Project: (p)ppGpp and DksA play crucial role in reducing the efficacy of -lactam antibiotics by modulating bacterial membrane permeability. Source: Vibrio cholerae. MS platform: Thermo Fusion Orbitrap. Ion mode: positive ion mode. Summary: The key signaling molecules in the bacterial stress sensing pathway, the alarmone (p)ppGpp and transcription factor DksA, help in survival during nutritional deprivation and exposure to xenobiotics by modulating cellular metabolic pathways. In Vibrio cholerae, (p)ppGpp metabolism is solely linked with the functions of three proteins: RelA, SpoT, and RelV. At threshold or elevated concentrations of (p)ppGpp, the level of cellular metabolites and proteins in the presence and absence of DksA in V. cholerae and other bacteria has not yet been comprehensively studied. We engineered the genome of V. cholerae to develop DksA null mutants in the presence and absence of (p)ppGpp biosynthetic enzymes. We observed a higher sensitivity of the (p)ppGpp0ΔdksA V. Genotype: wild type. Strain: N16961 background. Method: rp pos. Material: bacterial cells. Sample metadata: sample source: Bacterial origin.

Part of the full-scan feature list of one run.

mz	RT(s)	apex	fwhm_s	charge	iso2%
362.660	538	1.4e4	16	-	-
121.016	538	1.2e4	111	-	-
287.125	538	1.2e4	7	-	-
247.227	538	8.8e3	434	-	-
394.347	538	8.7e3	35	-	-
128.107	538	8.5e3	42	-	-
441.152	539	4.0e4	9	1	-
419.170	539	3.3e4	5	-	-
253.144	539	3.1e4	11	-	-
249.149	539	2.9e4	11	-	-
275.125	539	2.6e4	14	-	-
277.105	539	2.4e4	9	-	-
243.099	539	1.6e4	35	-	-
285.110	539	1.3e4	23	-	-
253.107	541	4.3e4	5	-	-
307.115	541	2.5e4	12	-	-
225.183	541	1.2e4	76	-	-
207.101	541	1.1e4	55	-	-
212.053	541	9.6e3	23	-	-
156.953	541	9.2e3	46	-	-
335.254	543	4.3e4	12	-	-
189.089	543	2.1e4	12	-	-
409.373	543	1.9e4	25	-	-
302.160	543	1.8e4	12	-	-
235.131	543	1.6e4	26	-	-
107.967	543	1.5e4	186	-	-
185.081	543	1.3e4	11	-	-
186.222	543	1.1e4	11	-	-
219.102	543	1.0e4	16	-	-
231.101	545	2.8e4	12	-	-
140.032	545	2.1e4	39	-	-
273.242	545	1.8e4	259	-	-
259.094	545	1.4e4	9	-	-
288.278	545	1.2e4	12	-	-
241.083	545	1.1e4	21	-	-
250.103	545	1.0e4	23	-	-
483.328	547	3.5e4	28	-	-
179.104	547	2.8e4	9	-	-
442.301	547	1.6e4	35	-	-
221.117	547	1.5e4	19	-	-
307.281	548	2.7e4	25	-	-
197.115	548	2.1e4	76	-	-
303.120	548	1.7e4	12	-	-
285.242	548	1.5e4	133	-	-
113.019	548	1.2e4	104	-	-
186.118	548	1.0e4	26	-	-
136.990	550	4.3e4	315	-	-
181.050	550	4.0e4	7	-	-
307.085	550	3.9e4	7	-	-
485.811	550	3.9e4	11	-	-
257.078	550	3.1e4	11	-	-
307.031	550	2.6e4	41	2	-
205.122	550	2.6e4	21	-	-
409.039	550	2.0e4	55	-	-
504.306	550	1.8e4	30	-	-
253.216	550	1.2e4	28	-	-
191.164	552	4.5e4	7	-	-
251.128	552	4.1e4	16	-	-
215.104	552	2.5e4	21	-	-
309.131	552	2.2e4	12	-	-
117.989	552	1.5e4	110	-	-
189.127	552	1.5e4	19	-	-
203.164	552	1.0e4	23	-	-
144.102	552	9.7e3	14	-	-
141.066	552	7.8e3	9	-	-
187.112	554	4.4e4	16	-	-
187.133	554	3.7e4	23	-	-
305.136	554	3.6e4	14	-	-
233.117	554	3.0e4	7	-	-
265.143	554	1.5e4	21	-	-
183.101	554	1.4e4	32	-	-
288.225	554	1.4e4	92	-	-
81.017	554	1.3e4	95	-	-
307.152	554	1.2e4	23	-	-
243.195	555	4.6e4	7	-	-
425.157	555	3.5e4	9	-	-
283.118	555	2.4e4	11	-	-
217.122	555	1.9e4	12	-	-
174.128	555	1.4e4	51	-	-
403.175	555	1.3e4	9	-	-
151.148	555	1.2e4	12	-	-
355.070	555	1.1e4	11	-	-
117.102	555	1.0e4	32	-	-
192.138	555	9.5e3	11	-	-
121.101	557	4.1e4	9	-	-
185.096	557	3.9e4	12	-	-
243.135	557	2.3e4	9	-	-
137.096	557	2.3e4	12	-	-
299.124	557	2.3e4	11	-	-
241.180	557	2.2e4	12	-	-
455.417	557	1.7e4	42	-	-
161.096	557	1.6e4	18	-	-
250.152	557	1.5e4	7	-	-
149.133	557	1.3e4	25	-	-
81.053	557	1.0e4	124	-	-
148.976	559	1.7e4	7	-	-
88.991	559	1.4e4	111	-	-
229.180	559	1.4e4	51	-	-
315.157	559	1.3e4	21	-	-
120.020	559	1.3e4	166	-	-
255.196	559	1.2e4	25	-	-
333.169	559	1.0e4	9	-	-
164.105	559	9.4e3	35	-	-
256.079	559	8.4e3	26	-	-
203.143	561	4.4e4	21	-	-
207.138	561	2.1e4	26	-	-
357.147	561	1.6e4	23	-	-
217.159	561	1.4e4	9	-	-
341.815	562	3.8e4	49	2	-
261.221	564	1.1e4	9	-	-
183.101	564	1.0e4	21	-	-
405.286	566	4.3e4	7	-	-
327.008	566	2.1e4	16	-	-
658.477	568	4.3e4	7	-	-
214.253	568	3.8e4	5	-	-
398.337	568	3.7e4	7	-	-
437.312	568	3.7e4	7	-	-
393.188	568	2.9e4	9	-	-
186.222	569	4.1e4	9	-	-
183.138	569	2.8e4	51	-	-
147.120	569	2.6e4	44	-	-
263.056	571	2.8e4	14	-	-
69.070	571	2.6e4	364	-	-
213.148	571	1.2e4	47	-	-
316.175	573	2.3e4	9	-	-
379.282	573	2.3e4	18	-	-
268.154	573	2.1e4	14	-	-
227.164	573	1.4e4	70	-	-
123.055	573	1.3e4	25	-	-
219.138	575	3.1e4	10	-	-
312.217	575	3.0e4	12	-	-
237.185	575	2.8e4	7	-	-
325.272	575	2.4e4	10	-	-
245.151	575	2.3e4	7	-	-
277.072	575	1.7e4	9	-	-
259.167	575	1.6e4	19	-	-
478.368	575	1.5e4	23	-	-
245.078	575	1.4e4	25	-	-
225.183	575	1.4e4	32	-	-
177.164	575	1.3e4	12	-	-
102.055	575	1.3e4	14	-	-
407.302	576	2.6e4	9	-	-
263.164	576	2.1e4	42	-	-
339.289	576	2.0e4	10	-	-
148.976	576	1.8e4	10	-	-
288.225	576	1.6e4	25	-	-
227.104	576	1.4e4	12	-	-
133.961	576	1.2e4	16	-	-
187.133	576	1.2e4	14	-	-
273.206	578	2.9e4	14	-	-
259.130	578	2.9e4	11	-	-
239.125	578	2.8e4	18	-	-
227.164	578	2.5e4	12	-	-
229.120	578	2.0e4	9	-	-
455.751	578	1.9e4	53	-	-
327.157	578	1.2e4	12	-	-
270.279	580	4.5e4	23	-	-
172.170	580	4.1e4	11	-	-
119.086	580	2.6e4	7	-	-
287.163	580	1.4e4	18	-	-
113.019	580	1.2e4	35	-	-
212.136	580	9.7e3	18	-	-
186.185	582	3.8e4	11	-	-
130.963	582	3.2e4	386	-	-
285.144	582	3.1e4	11	-	-
251.162	582	2.7e4	21	-	-
265.178	582	2.4e4	51	-	-
221.117	582	2.2e4	12	-	-
305.175	582	1.8e4	14	-	-
369.167	582	1.6e4	26	-	-
72.045	582	1.2e4	14	-	-
143.070	582	1.2e4	18	-	-
164.105	582	1.2e4	19	-	-
207.159	582	1.1e4	18	-	-
189.127	583	4.0e4	18	-	-
207.138	583	3.5e4	18	-	-
235.133	583	3.1e4	14	-	-
167.070	583	2.3e4	7	-	-
285.110	583	1.5e4	7	-	-
82.945	583	1.4e4	39	-	-
313.274	583	1.3e4	18	-	-
130.086	583	1.2e4	21	-	-
120.980	583	1.2e4	11	-	-
255.136	585	3.9e4	7	-	-
275.162	585	2.8e4	14	-	-
253.179	585	2.7e4	25	-	-
202.033	585	1.8e4	58	-	-
206.102	585	1.6e4	51	-	-
207.063	585	1.4e4	21	-	-
319.190	585	1.3e4	23	-	-
167.013	585	1.3e4	11	-	-
175.133	585	1.2e4	30	-	-
229.143	587	4.3e4	9	-	-
199.094	587	2.5e4	69	-	-
140.032	587	2.1e4	58	-	-
289.274	587	1.5e4	407	-	-
241.180	587	1.3e4	28	-	-
234.243	587	1.2e4	19	-	-
187.112	589	4.4e4	14	-	-
213.125	589	4.3e4	12	-	-
